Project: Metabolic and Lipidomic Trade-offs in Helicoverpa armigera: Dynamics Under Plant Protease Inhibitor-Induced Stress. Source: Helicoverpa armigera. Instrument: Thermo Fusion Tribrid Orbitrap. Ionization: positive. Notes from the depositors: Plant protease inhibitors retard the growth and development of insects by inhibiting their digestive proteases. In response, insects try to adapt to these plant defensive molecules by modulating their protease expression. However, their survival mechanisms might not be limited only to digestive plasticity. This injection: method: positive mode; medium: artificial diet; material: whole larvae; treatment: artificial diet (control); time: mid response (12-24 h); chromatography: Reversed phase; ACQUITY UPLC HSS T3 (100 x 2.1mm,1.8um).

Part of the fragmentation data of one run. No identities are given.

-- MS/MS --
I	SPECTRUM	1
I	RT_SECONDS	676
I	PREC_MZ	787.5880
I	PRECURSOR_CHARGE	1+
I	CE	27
184.0723: 999
185.0755: 334
186.0764: 240

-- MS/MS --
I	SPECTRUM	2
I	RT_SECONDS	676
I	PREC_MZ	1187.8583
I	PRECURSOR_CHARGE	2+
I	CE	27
86.0960: 79
146.9808: 104
184.0720: 999
601.5160: 45
623.4964: 291
624.4998: 86
747.4883: 211
748.4915: 73
784.5793: 212
785.5833: 53
806.5613: 374
807.5644: 115

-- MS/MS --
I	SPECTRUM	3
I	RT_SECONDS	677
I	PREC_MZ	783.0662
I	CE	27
184.0722: 999

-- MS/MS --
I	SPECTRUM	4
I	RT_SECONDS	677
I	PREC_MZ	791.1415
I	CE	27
86.0958: 69
95.0850: 145
109.1005: 70
120.9653: 54
123.1160: 54
133.0849: 57
184.0720: 468
185.0753: 164
186.0762: 202
187.0797: 116
197.0795: 325
502.3270: 132
504.3400: 67
601.5164: 63
603.5315: 108
604.5338: 225
605.5368: 999
606.5392: 209

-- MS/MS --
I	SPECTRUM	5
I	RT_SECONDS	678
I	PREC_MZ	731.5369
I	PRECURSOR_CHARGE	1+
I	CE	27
95.0851: 50
184.0721: 130
589.5150: 65
590.5183: 999

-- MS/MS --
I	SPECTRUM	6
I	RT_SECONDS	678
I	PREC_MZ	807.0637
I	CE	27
86.0960: 164
146.9808: 672
601.5151: 238
602.5183: 46
623.4968: 999
624.5002: 204
747.4887: 296
748.4923: 65

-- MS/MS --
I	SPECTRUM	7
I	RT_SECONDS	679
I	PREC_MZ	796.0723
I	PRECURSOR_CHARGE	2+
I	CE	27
86.0960: 60
146.9808: 114
184.0721: 999
185.0755: 41
601.5147: 43
623.4968: 239
624.5002: 83
747.4885: 147
748.4921: 59
784.5798: 90
806.5616: 195
807.5650: 87

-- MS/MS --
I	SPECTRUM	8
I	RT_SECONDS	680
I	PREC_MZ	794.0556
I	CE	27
86.0959: 258
146.9807: 999
184.0720: 295
465.2343: 43
575.4991: 150
597.4811: 553
598.4843: 172
601.5149: 135
602.5198: 51
605.5450: 83
623.4964: 576
624.4999: 194
721.4733: 193
722.4764: 56
747.4886: 177
748.4918: 65
780.5463: 153
781.5492: 60

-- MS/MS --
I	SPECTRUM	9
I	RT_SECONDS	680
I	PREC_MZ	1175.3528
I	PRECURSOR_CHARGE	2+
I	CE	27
86.0960: 76
146.9808: 110
173.4987: 65
184.0720: 999
185.0755: 57
597.4808: 85
623.4970: 171
624.5000: 81
721.4731: 69
747.4880: 108
748.4916: 78
758.5656: 56
780.5464: 116
781.5499: 72
784.5795: 96
785.5833: 64
806.5612: 213
807.5653: 149

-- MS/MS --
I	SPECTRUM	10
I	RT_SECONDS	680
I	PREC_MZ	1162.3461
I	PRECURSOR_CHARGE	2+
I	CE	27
86.0960: 67
146.9807: 110
184.0720: 999
185.0757: 50
597.4814: 134
598.4852: 63
623.4957: 70
721.4739: 131
722.4753: 78
747.4891: 52
758.5639: 94
759.5679: 57
780.5455: 204
781.5504: 123
784.5798: 54
806.5632: 113
807.5632: 55

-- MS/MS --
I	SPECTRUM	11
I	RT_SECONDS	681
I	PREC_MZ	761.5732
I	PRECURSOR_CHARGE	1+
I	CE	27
184.0721: 999
185.0756: 353
186.0763: 251

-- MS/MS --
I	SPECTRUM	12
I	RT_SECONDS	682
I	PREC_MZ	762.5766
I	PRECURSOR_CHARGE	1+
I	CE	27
86.0960: 53
184.0721: 999
185.0756: 437
186.0764: 441
187.0799: 106
577.5146: 85

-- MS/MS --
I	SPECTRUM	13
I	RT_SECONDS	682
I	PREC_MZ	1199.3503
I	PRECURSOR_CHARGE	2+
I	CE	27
86.0960: 154
146.9808: 326
173.5016: 112
601.5135: 96
602.5180: 57
623.4968: 758
624.5001: 430
625.5043: 46
747.4885: 587
748.4914: 333
749.4932: 41
806.5615: 999
807.5649: 613
808.5682: 97

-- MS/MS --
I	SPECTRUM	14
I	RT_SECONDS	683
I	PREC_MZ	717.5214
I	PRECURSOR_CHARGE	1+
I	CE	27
184.0721: 999
576.5030: 329

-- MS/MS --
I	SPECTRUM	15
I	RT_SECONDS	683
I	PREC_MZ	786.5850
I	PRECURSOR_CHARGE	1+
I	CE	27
184.0723: 999
185.0754: 238
186.0763: 88

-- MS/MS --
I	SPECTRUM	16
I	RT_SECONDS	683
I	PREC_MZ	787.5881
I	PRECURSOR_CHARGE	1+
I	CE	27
184.0723: 999
185.0756: 344
186.0764: 234

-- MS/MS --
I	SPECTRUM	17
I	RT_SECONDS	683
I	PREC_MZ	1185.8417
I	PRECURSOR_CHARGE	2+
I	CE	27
86.0959: 131
146.9808: 354
173.4981: 97
184.0716: 48
575.5002: 70
597.4805: 352
598.4838: 86
601.5157: 77
623.4968: 686
624.5000: 188
721.4731: 315
722.4739: 76
747.4882: 579
748.4918: 157
780.5457: 506
781.5486: 163
806.5618: 999
807.5648: 335

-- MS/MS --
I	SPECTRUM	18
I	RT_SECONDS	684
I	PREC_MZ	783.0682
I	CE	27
184.0722: 999

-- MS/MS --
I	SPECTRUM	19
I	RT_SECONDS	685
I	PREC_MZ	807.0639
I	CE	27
86.0960: 167
146.9808: 665
601.5150: 233
602.5185: 44
623.4968: 999
624.5001: 203
747.4886: 298
748.4924: 68

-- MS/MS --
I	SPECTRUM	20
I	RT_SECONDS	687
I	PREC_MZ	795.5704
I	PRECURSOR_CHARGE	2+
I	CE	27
86.0960: 72
146.9808: 155
184.0720: 999
601.5143: 43
606.5499: 52
612.4997: 96
623.4966: 241
624.5002: 43
736.4912: 71
747.4885: 160
784.5797: 95
795.5648: 82
806.5612: 228
807.5657: 45

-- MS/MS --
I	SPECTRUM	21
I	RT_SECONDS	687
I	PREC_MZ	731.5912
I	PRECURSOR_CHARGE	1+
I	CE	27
184.0721: 999
185.0756: 235
186.0763: 85
590.5181: 392

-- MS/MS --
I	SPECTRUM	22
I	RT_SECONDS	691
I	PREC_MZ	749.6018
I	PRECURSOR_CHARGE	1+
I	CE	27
184.0721: 999
185.0756: 208
186.0764: 90
706.4819: 40

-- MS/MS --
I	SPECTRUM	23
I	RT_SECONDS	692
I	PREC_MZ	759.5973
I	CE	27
184.0723: 999
185.0753: 124

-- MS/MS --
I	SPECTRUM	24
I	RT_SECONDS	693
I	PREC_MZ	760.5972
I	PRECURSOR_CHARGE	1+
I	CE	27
184.0722: 999
185.0754: 229
186.0763: 83

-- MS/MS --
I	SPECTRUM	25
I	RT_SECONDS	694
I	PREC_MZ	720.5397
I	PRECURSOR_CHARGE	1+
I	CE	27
95.0851: 47
184.0721: 319
185.0755: 49
577.5152: 103
578.5182: 124
579.5209: 999

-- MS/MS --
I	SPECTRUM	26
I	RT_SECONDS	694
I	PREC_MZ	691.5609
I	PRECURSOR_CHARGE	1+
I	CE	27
208.2044: 223
209.2078: 188
210.2114: 50
364.3549: 52
365.3580: 107
366.3611: 105
530.5256: 136
531.5292: 158
532.5324: 999
548.5356: 88
549.5394: 134
550.5429: 939

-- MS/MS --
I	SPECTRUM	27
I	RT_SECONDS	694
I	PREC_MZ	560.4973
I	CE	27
173.5000: 16
560.4973: 999

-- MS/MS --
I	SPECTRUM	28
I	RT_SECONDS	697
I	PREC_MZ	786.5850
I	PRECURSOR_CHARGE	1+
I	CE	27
184.0722: 999
185.0754: 234
186.0763: 87

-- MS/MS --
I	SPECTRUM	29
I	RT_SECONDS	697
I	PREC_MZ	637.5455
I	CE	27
81.0695: 120
82.0728: 52
95.0850: 139
96.0884: 61
109.1006: 81
110.1040: 48
121.1004: 47
123.1160: 54
135.1160: 48
264.2391: 74
265.2412: 45
337.2716: 326
338.2748: 836
339.2775: 999
340.2797: 475
341.2931: 73
602.5089: 558
620.5193: 70

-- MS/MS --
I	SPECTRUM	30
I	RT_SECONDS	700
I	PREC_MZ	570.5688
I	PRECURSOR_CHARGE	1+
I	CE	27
283.2612: 23
284.2646: 46
284.2928: 49
285.2686: 23
285.2960: 84
286.2993: 43
311.2922: 28
312.2958: 63
312.3239: 27
313.2989: 44
313.3273: 58
314.3304: 37
570.5692: 999

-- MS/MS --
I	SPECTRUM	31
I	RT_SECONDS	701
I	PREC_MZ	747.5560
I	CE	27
184.0721: 999
604.5342: 42
606.5404: 176

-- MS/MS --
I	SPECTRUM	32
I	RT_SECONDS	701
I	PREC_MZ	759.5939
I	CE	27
184.0723: 999
185.0754: 121

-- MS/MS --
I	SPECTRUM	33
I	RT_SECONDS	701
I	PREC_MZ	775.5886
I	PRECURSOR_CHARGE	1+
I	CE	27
184.0720: 999
185.0755: 302
186.0763: 221
775.5915: 44

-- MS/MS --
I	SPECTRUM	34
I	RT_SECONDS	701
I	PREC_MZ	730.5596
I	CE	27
184.0722: 999
185.0754: 136

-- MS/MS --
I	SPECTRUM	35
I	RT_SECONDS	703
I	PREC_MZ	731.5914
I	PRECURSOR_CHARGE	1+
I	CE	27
184.0721: 999
185.0755: 201
186.0763: 77

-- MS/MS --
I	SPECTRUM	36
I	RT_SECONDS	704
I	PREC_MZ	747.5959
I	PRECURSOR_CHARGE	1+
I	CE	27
184.0721: 999
604.5341: 44
606.5403: 190

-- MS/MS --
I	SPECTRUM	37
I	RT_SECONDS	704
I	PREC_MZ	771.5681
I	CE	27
81.0694: 49
95.0850: 64
184.0720: 254
197.0794: 86
588.5281: 70
629.5461: 60
630.5493: 999
712.5197: 77

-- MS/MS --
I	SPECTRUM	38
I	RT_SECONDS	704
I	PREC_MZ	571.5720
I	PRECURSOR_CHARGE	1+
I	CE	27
283.2610: 9
284.2647: 26
284.2924: 29
285.2682: 26
285.2960: 66
286.2712: 12
286.2992: 57
287.3023: 24
311.2915: 12
312.2953: 44
312.3234: 13
313.2984: 56
313.3270: 33
314.3013: 28
314.3303: 39
315.3335: 14
553.5334: 16
571.5720: 999

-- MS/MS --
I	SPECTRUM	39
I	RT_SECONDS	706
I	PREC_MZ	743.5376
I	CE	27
80.0491: 42
95.0850: 51
184.0720: 564
601.5142: 71
602.5179: 999
603.5306: 89

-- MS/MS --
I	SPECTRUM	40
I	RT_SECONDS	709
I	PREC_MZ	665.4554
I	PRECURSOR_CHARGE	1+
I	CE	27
439.2003: 42
440.2037: 145
441.2067: 132
495.2630: 139
496.2663: 743
497.2689: 999
552.3285: 366
553.3315: 818
608.3907: 69
609.3939: 339
665.4565: 55

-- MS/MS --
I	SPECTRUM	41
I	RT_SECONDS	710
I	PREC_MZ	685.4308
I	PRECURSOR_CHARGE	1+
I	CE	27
685.2927: 7
685.3204: 6
685.4309: 999
685.5706: 7

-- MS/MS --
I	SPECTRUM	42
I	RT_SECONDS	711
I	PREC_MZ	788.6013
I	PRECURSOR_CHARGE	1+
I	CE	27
184.0722: 999
185.0755: 238
186.0763: 88

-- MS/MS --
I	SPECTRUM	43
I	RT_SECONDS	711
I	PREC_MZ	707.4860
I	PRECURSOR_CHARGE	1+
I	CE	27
184.0719: 231
185.0751: 60
439.2003: 78
440.2026: 43
495.2619: 598
496.2655: 626
551.3245: 801
552.3278: 999
566.5518: 119
607.3868: 596
608.3900: 782
639.4921: 221
663.4484: 222
664.4522: 280

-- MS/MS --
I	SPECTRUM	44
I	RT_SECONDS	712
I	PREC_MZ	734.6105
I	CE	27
184.0720: 999
185.0754: 97
186.0762: 78

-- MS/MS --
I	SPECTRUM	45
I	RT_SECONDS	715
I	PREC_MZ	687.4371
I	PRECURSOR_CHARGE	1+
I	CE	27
206.1889: 35
234.2196: 10
528.5101: 42
648.0128: 5
687.4373: 999

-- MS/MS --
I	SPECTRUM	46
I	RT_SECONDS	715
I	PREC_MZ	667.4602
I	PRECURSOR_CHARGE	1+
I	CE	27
440.2040: 56
441.2070: 140
442.2087: 169
443.2122: 60
496.2666: 75
497.2685: 541
498.2716: 999
499.2744: 837
553.3303: 180
554.3339: 586
555.3365: 793
610.3954: 176
611.3994: 402
667.4631: 61

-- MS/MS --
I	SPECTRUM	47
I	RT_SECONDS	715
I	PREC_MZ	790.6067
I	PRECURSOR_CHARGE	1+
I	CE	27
86.0959: 49
184.0720: 999
185.0755: 419
186.0763: 422
187.0798: 92
605.5453: 551

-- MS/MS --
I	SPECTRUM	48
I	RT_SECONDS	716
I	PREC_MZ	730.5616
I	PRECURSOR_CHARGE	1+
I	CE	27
95.0851: 43
184.0721: 999
185.0755: 127
337.2713: 243
338.2747: 379
339.2776: 228
392.2897: 65
393.2931: 113
394.2958: 67
589.5545: 45

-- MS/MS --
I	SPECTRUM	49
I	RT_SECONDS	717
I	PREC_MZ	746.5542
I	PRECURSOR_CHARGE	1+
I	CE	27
95.0850: 47
184.0720: 575
427.2480: 77
603.5306: 87
604.5338: 115
605.5375: 999

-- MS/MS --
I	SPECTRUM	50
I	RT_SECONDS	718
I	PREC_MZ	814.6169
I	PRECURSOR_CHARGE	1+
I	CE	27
184.0720: 999
185.0755: 224
186.0763: 80

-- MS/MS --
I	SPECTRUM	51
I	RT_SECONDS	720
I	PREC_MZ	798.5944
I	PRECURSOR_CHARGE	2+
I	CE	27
146.9807: 51
184.0720: 999
625.5122: 60
626.5153: 64
750.5071: 46
798.5963: 62
808.5773: 50
809.5801: 67

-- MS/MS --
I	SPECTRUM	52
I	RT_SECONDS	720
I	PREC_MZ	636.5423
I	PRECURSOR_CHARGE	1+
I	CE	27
81.0695: 67
83.0851: 43
95.0851: 97
97.1007: 47
109.1006: 66
121.1005: 55
123.1161: 45
135.1160: 49
245.2247: 48
263.2350: 65
265.2508: 58
337.2714: 811
339.2869: 999
601.5150: 533

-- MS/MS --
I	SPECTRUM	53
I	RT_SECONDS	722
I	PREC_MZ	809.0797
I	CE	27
86.0960: 162
146.9808: 683
603.5305: 264
604.5339: 49
625.5123: 999
626.5158: 195
749.5042: 342
750.5076: 78

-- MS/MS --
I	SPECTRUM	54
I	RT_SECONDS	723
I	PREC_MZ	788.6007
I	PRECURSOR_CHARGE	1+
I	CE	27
184.0723: 999
185.0754: 242
186.0763: 90

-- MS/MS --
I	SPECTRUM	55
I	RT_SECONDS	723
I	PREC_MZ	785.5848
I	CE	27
184.0721: 999
185.0754: 114

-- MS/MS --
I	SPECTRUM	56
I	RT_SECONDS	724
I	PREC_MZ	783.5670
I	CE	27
86.0959: 75
146.9808: 196
184.0720: 999
185.0756: 119
578.5182: 76
600.4982: 206
724.4896: 87
783.5655: 90

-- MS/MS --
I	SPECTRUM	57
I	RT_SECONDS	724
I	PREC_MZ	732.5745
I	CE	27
184.0722: 999
185.0754: 137

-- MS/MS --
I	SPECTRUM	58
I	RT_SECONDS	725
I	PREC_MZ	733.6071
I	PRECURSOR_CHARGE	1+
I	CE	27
184.0722: 999
185.0755: 207
186.0764: 82

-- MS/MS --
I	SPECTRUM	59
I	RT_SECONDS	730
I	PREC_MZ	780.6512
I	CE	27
81.0694: 166
95.0850: 236
105.0692: 147
107.0849: 191
109.1006: 173
119.0848: 165
121.1004: 167
133.1003: 133
135.1159: 143
146.9807: 258
147.1157: 192
159.1157: 151
161.1314: 135
184.0720: 689
234.2199: 999
597.4813: 381
600.5671: 477
721.4719: 142

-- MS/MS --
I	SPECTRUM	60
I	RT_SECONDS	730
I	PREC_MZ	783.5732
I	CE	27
86.0960: 69
146.9808: 180
184.0720: 999
185.0756: 112
578.5184: 63
600.4986: 159
724.4893: 69
783.5643: 67

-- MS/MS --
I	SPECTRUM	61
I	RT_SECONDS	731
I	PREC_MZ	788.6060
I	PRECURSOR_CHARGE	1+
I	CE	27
184.0723: 999
185.0755: 246
186.0763: 87

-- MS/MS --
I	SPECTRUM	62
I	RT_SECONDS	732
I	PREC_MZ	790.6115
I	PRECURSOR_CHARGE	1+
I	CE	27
184.0721: 999
185.0756: 409
186.0764: 375
187.0799: 87
605.5457: 196

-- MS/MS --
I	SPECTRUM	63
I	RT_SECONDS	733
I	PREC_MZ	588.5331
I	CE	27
588.5286: 999
588.6405: 6

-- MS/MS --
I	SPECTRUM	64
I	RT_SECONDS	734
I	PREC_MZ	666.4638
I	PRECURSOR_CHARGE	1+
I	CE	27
311.2924: 89
382.3654: 128
440.2042: 90
441.2062: 172
442.2099: 108
495.2633: 40
496.2657: 361
497.2688: 994
498.2718: 999
552.3275: 109
553.3311: 513
554.3341: 929
609.3934: 115
610.3967: 387
666.4597: 100

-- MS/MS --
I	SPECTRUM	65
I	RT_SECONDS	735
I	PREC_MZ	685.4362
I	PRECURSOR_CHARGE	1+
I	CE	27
617.4990: 6
685.4310: 999

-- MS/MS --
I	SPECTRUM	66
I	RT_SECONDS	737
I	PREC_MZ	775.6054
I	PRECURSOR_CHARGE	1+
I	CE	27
184.0722: 999
185.0754: 48

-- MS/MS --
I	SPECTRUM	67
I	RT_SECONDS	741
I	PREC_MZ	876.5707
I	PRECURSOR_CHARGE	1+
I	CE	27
86.0960: 147
146.9808: 413
577.5162: 67
603.5306: 239
625.5124: 999
749.5043: 661
808.5772: 736

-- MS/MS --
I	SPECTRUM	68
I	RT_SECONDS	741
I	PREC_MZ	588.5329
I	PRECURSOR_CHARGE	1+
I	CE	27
553.5054: 6
588.5286: 999

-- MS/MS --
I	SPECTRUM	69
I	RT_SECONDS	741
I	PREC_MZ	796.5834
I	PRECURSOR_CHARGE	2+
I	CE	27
86.0960: 164
146.9809: 548
173.5049: 42
184.0721: 649
591.5313: 203
600.4993: 40
613.5122: 915
625.5120: 55
626.5128: 44
724.4903: 39
737.5048: 835
783.5640: 46
796.5745: 999
808.5806: 45
809.5803: 49

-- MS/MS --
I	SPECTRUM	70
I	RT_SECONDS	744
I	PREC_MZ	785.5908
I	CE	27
184.0721: 999
185.0755: 110

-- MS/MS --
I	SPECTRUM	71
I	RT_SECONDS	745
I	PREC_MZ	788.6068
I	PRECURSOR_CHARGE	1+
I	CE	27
184.0723: 999
185.0755: 222
186.0764: 75

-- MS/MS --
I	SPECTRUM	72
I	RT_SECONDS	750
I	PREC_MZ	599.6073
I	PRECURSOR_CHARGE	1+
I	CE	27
283.2611: 8
284.2646: 20
285.2676: 17
286.2694: 5
311.2926: 17
312.2955: 53
312.3237: 30
313.2985: 59
313.3270: 70
314.3014: 24
314.3302: 77
315.3333: 30
340.3537: 6
341.3585: 22
342.3619: 27
343.3647: 14
581.5659: 43
599.6031: 999

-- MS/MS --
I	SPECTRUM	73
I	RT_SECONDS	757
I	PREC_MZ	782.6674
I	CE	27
86.0960: 46
146.9809: 73
184.0721: 999
599.4948: 82

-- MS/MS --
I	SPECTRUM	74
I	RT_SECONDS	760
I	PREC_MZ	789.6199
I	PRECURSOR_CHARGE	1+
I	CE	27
184.0723: 999
185.0755: 122
